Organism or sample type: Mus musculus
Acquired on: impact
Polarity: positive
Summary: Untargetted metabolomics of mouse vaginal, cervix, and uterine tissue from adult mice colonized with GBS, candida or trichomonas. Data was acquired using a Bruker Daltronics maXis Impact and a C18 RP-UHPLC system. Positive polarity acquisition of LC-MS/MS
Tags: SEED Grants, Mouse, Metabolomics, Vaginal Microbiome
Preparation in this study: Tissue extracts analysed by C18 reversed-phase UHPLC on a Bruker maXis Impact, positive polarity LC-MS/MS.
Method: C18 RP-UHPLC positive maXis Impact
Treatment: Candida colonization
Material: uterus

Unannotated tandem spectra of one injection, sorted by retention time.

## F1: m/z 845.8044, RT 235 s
84.0848:30 86.0997:43 104.0568:36 129.1070:100 149.0794:42 187.1508:52 260.1158:100 373.2042:41 668.9339:38 732.9849:30

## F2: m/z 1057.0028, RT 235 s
86.1000:16 104.0569:15 129.1076:34 187.1523:23 215.1466:34 243.1397:18 260.1154:100 373.2046:44 520.2803:19 871.8636:15

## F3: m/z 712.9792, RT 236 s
84.0476:24 84.0842:35 86.0999:48 102.0588:26 104.0563:27 110.0756:25 129.1065:100 136.0807:42 187.1516:46 260.1158:56

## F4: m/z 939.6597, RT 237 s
86.0995:27 104.0555:29 129.1062:75 149.0783:27 187.1497:55 215.1455:32 260.1136:100 300.1284:25 344.1932:30 373.2033:37

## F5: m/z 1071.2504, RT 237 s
104.0562:26 129.1062:25 149.0780:19 187.1522:29 215.1466:22 260.1138:100 261.1172:23 344.1898:19 373.2029:54 903.5547:22

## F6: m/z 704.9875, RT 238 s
84.0464:20 84.0821:33 86.0980:44 104.0543:20 120.0824:28 129.1031:100 136.0768:36 187.1458:30 215.1412:21 260.1089:43

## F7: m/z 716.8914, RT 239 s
84.0820:31 86.0983:47 102.0563:20 120.0818:22 129.1044:100 136.0772:46 149.0762:23 186.1289:20 187.1466:27 260.1096:37

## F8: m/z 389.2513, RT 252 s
145.0489:7 202.1092:4 389.2512:100

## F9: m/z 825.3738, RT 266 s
70.0658:2 84.0449:2 84.0799:2 86.0969:2 110.0701:2 115.0890:1 129.1022:3 155.0703:3 823.3666:3 825.3752:100

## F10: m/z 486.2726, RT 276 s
121.0510:6 134.0543:5 135.0662:6 484.1666:5 484.2536:36 486.2726:100

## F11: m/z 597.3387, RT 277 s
134.0576:2 184.0721:14 594.3467:2 595.3289:17 597.3419:100

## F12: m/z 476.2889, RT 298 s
202.1069:3 250.1768:50 251.1812:6 474.2784:5 476.2871:100

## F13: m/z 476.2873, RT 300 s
250.1813:4 474.2693:12 476.2884:100

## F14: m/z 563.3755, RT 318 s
104.1047:2 131.0846:3 184.0720:16 503.2206:3 542.3286:5 563.3783:100

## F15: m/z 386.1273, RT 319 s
125.0586:8 156.0117:10 202.0980:7 209.0570:7 215.0928:15 229.1077:100 230.1134:69 231.1225:50 232.1273:10 386.1243:54

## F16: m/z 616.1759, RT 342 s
437.1952:1 498.1531:1 555.1604:1 556.1653:1 557.1635:29 558.1654:10 559.1619:3 614.0964:1 614.1757:8 616.1762:100

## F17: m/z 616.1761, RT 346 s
437.1959:1 498.1482:2 543.1451:1 555.1672:1 556.1751:1 557.1636:28 558.1658:13 559.1698:3 614.1827:8 616.1768:100

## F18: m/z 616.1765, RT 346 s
498.1513:1 555.1675:3 557.1634:35 558.1646:17 559.1702:3 614.1827:8 616.1777:100

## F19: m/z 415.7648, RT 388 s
104.1063:9 184.0727:18 317.1795:16 331.2129:9 335.1894:100 336.1924:17 353.1991:63 354.2057:15 413.2278:18 414.2326:11

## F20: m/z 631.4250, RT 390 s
317.1786:13 318.1801:3 335.1891:93 336.1933:18 337.1879:2 353.1992:100 354.2025:19 355.2059:2 371.2087:7 595.4090:3

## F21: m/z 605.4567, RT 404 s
91.0545:13 93.0697:14 105.0689:14 131.0852:22 145.0997:18 157.0999:18 183.1164:14 303.2314:18 477.3700:13 605.4578:100

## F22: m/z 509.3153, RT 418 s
134.0575:5 507.2999:25 509.3135:100

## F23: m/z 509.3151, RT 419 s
184.0732:9 367.3216:5 463.2727:6 507.2997:21 509.3151:100

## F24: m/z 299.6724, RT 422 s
104.1059:59 124.9985:53 131.0012:53 149.0107:35 154.9405:58 180.9585:41 184.0735:100 190.9618:47 198.9679:60 228.9745:39

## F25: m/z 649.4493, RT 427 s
184.0730:40 185.0759:4 646.4048:5 647.4199:2 649.4495:100

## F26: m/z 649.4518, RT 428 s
124.9985:2 184.0726:51 185.0762:3 186.0764:2 511.3757:2 649.4504:100

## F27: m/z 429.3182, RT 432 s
120.0811:5 264.2758:2 366.3155:2 369.2096:4 384.3254:20 385.3261:5 387.2201:2 393.2313:2 405.2324:2 429.3192:100

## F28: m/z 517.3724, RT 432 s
184.0725:6 517.3704:100

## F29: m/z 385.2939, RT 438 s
124.9980:4 143.0851:4 337.2057:5 338.3404:21 339.3472:7 385.2915:100

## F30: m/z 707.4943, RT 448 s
124.9999:3 184.0732:70 185.0768:9 186.0760:2 707.4902:100

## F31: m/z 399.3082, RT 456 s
143.0792:1 157.0996:1 175.0138:3 184.0728:4 217.1047:1 231.0751:2 331.2153:2 337.2016:2 339.2214:3 399.3080:100

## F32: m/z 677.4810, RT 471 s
184.0729:40 185.0757:2 677.4805:100

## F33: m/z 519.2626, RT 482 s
149.0780:2 184.0735:20 239.2351:2 251.0491:2 274.0096:2 307.1053:3 308.1119:2 363.1773:8 370.2452:2 519.2608:100

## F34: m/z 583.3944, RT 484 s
184.8852:3 583.3953:100

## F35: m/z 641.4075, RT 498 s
133.0869:2 255.2310:2 283.2644:5 284.2620:2 301.2163:2 311.2920:3 556.3492:2 638.3750:3 639.3920:48 641.4080:100

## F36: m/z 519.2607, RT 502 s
362.2620:5 363.1743:11 419.2358:5 516.3950:95 517.3972:15 519.2606:100

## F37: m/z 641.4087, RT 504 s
134.0584:2 184.0743:2 255.2299:2 283.2649:6 311.2893:2 557.3574:1 638.3838:1 639.2886:1 639.3887:16 641.4089:100

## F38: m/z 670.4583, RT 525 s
129.9882:3 667.4207:2 670.4576:100

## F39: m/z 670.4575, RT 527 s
311.2951:3 670.4562:100

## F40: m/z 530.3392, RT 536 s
90.9760:4 184.8861:5 329.2444:4 527.3870:7 528.3214:19 528.3928:6 530.3395:100

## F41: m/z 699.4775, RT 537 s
184.0735:65 226.9517:2 339.2899:5 340.2989:2 621.4179:2 699.4778:100

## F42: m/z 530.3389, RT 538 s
329.2402:6 527.3882:64 528.3329:8 528.3975:27 530.3402:100

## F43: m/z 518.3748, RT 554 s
249.0637:4 305.1285:20 306.1338:3 361.1929:100 362.1952:26 363.1966:2 417.2554:61 418.2578:18 473.3191:24 474.3221:10

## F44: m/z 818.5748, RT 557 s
86.0967:7 146.9812:27 184.0726:100 185.0749:11 621.4861:9 745.4741:11 754.5369:11 759.5291:14 804.5523:13 816.5779:8

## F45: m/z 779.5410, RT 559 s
86.0965:2 146.9814:11 184.0728:100 185.0761:4 577.5210:4 599.5004:6 723.4948:7 724.4961:2

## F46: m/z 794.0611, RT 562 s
86.0969:5 146.9812:22 184.0725:100 185.0760:12 651.5331:16 652.5375:5 723.4907:4 733.5094:6 754.5419:5 782.5701:7

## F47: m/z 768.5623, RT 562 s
146.9810:28 184.0726:100 185.0752:5 627.5313:13 628.5403:6 707.4998:16 708.5032:7 709.5156:8 754.5301:6 766.5768:11

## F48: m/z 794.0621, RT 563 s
146.9810:25 184.0730:100 185.0758:6 599.5007:6 651.5371:12 652.5354:4 653.5455:4 723.4994:4 733.5124:4 782.5684:7

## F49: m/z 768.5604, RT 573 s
146.9807:32 184.0726:100 185.0770:8 627.5327:30 628.5328:13 707.4987:11 709.5104:16 754.5355:8 766.5128:10 766.5690:16

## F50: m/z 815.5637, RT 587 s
146.9817:16 184.0725:100 185.0766:8 207.9973:5 755.5023:11 759.5292:7 812.5149:9 812.6138:5 813.5248:6 815.5635:63

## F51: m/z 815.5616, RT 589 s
146.9802:12 184.0727:100 185.0742:6 755.4982:8 756.5099:4 759.5344:8 812.5165:8 812.6072:5 813.5213:5 815.5640:56

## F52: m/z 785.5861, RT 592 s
146.9814:17 184.0727:100 185.0767:5 577.5192:5 599.4997:10 600.5049:4 723.4922:11 724.4951:6 782.5664:18 783.5713:10

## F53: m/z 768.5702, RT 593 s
146.9816:16 184.0727:100 226.9502:13 341.3056:12 563.5359:5 627.5331:35 628.5391:17 709.5156:14 765.8381:5 766.5745:6

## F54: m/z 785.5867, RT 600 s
86.0963:3 146.9815:14 184.0726:100 185.0768:5 577.5199:3 599.4996:6 723.4932:6 782.5661:10 783.5709:6 785.5833:3

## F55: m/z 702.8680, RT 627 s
90.9797:7 129.9911:5 158.9637:23 184.0724:4 226.9504:100 265.9666:6 294.9386:6 362.9275:11 430.9221:5

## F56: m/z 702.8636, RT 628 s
90.9757:11 129.9872:5 158.9651:26 184.0754:6 216.9203:4 226.9512:100 227.9522:5 265.9615:8 362.9294:13 430.9120:6

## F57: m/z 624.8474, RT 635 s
129.9861:5 158.9622:13 216.9223:29 218.9207:7 226.9504:39 265.9605:5 477.9860:9 539.9979:8 622.0309:100 623.0344:16

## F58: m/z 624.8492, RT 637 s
80.9480:4 129.9875:7 158.9621:20 216.9211:25 218.9168:8 226.9505:48 477.9930:4 539.9977:9 622.0302:100 623.0292:13

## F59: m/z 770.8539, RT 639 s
90.9777:6 158.9625:19 184.0731:10 216.9203:8 226.9509:100 265.9618:7 294.9398:11 362.9233:15 430.9115:13 770.8615:6

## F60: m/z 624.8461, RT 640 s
129.9874:6 158.9642:18 216.9223:26 218.9172:8 226.9505:40 352.9010:7 540.0086:12 558.0108:6 622.0287:100 623.0298:27

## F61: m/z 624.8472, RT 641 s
90.9758:12 129.9872:9 158.9642:26 216.9227:34 218.9191:8 226.9508:57 352.8952:6 540.0072:11 622.0291:100 623.0317:17

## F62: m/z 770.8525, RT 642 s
146.9796:5 158.9637:18 184.0733:7 200.9520:4 226.9502:100 265.9623:14 294.9374:11 362.9262:17 430.9136:11 770.8619:5

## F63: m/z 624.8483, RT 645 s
90.9773:8 158.9634:27 216.9209:27 218.9203:9 226.9514:56 477.9855:9 540.0065:12 558.0141:5 622.0300:100 623.0290:13

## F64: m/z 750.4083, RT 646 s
158.9653:3 184.0706:2 216.9225:3 226.9492:9 265.9593:3 709.3806:100 710.3862:48 711.3828:42 712.3867:13 713.3817:3

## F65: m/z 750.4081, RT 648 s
158.9646:2 184.0707:3 216.9239:3 226.9511:9 693.3609:2 709.3818:100 710.3862:53 711.3817:50 712.3839:16 713.3832:4

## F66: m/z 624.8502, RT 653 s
158.9639:30 216.9232:30 218.9210:11 226.9513:68 265.9619:8 352.8971:10 540.0107:13 560.5014:8 622.0294:100 623.0372:20

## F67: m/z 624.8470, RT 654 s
90.9763:14 129.9878:11 158.9634:29 216.9227:43 226.9501:49 265.9598:10 352.9013:7 540.0104:11 622.0303:100 623.0333:19

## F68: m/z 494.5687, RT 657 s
90.9767:24 129.9885:3 158.9644:32 226.9507:19 242.2802:3 492.5503:6 494.5661:100

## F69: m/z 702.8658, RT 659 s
90.9765:7 129.9854:4 158.9648:25 216.9249:3 226.9516:100 227.9550:3 265.9618:3 294.9391:5 362.9252:12 430.9119:5

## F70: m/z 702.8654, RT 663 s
90.9772:4 129.9864:3 158.9638:20 216.9218:4 226.9508:100 227.9543:5 265.9616:7 294.9411:6 362.9258:13 430.9122:5

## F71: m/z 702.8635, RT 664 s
90.9768:6 129.9873:5 158.9629:26 216.9224:2 226.9510:100 227.9532:3 265.9627:9 294.9383:6 362.9241:13 430.9149:7

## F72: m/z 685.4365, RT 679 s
129.9873:1 158.9633:3 216.9220:2 226.9516:4 243.9419:1 265.9627:1 609.3942:1 685.4379:100

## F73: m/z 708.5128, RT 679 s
226.9520:19 265.9611:14 495.2675:64 496.2694:24 551.3295:91 552.3347:39 607.3922:100 608.3954:46 663.4553:82 664.4554:44

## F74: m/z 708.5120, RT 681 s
226.9502:12 439.2015:14 495.2670:67 496.2753:21 551.3286:97 552.3337:30 607.3915:100 608.3955:40 663.4551:81 664.4577:44

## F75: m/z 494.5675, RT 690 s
90.9766:41 129.9872:3 158.9630:49 226.9504:32 492.5445:5 494.5653:100

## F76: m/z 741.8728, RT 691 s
90.9752:7 129.9868:17 158.9637:15 197.9743:10 200.9501:9 226.9510:100 265.9620:82 266.9652:9 362.9250:9 401.9358:11

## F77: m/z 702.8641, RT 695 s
90.9769:7 129.9881:3 158.9633:24 197.9746:2 226.9508:100 227.9545:5 265.9617:5 294.9394:6 362.9276:11 430.9093:6

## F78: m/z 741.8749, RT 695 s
90.9760:8 129.9865:18 158.9624:17 197.9759:6 226.9499:87 265.9618:100 266.9636:10 333.9496:8 362.9259:9 401.9378:17

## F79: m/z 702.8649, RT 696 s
90.9765:10 158.9636:24 226.9511:100 227.9552:3 265.9620:5 294.9387:6 362.9258:15 430.9142:6

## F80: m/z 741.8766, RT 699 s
90.9772:6 129.9866:18 158.9628:29 197.9725:16 226.9513:79 265.9624:100 294.9344:6 333.9501:9 362.9267:10 401.9372:15

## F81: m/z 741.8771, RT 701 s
129.9874:12 158.9648:34 197.9755:10 200.9478:9 226.9511:85 265.9616:100 294.9415:8 362.9270:15 401.9353:12 430.9164:7

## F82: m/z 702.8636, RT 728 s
90.9759:8 158.9633:24 216.9250:3 226.9513:100 227.9563:4 228.9570:2 265.9633:2 294.9382:8 362.9260:13 430.9158:3

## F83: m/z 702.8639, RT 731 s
90.9766:7 158.9632:22 226.9508:100 227.9544:4 294.9376:5 362.9267:14 430.9163:8

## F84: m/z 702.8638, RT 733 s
90.9764:6 158.9641:22 184.0714:2 226.9511:100 227.9548:5 294.9392:6 362.9256:16 430.9153:6
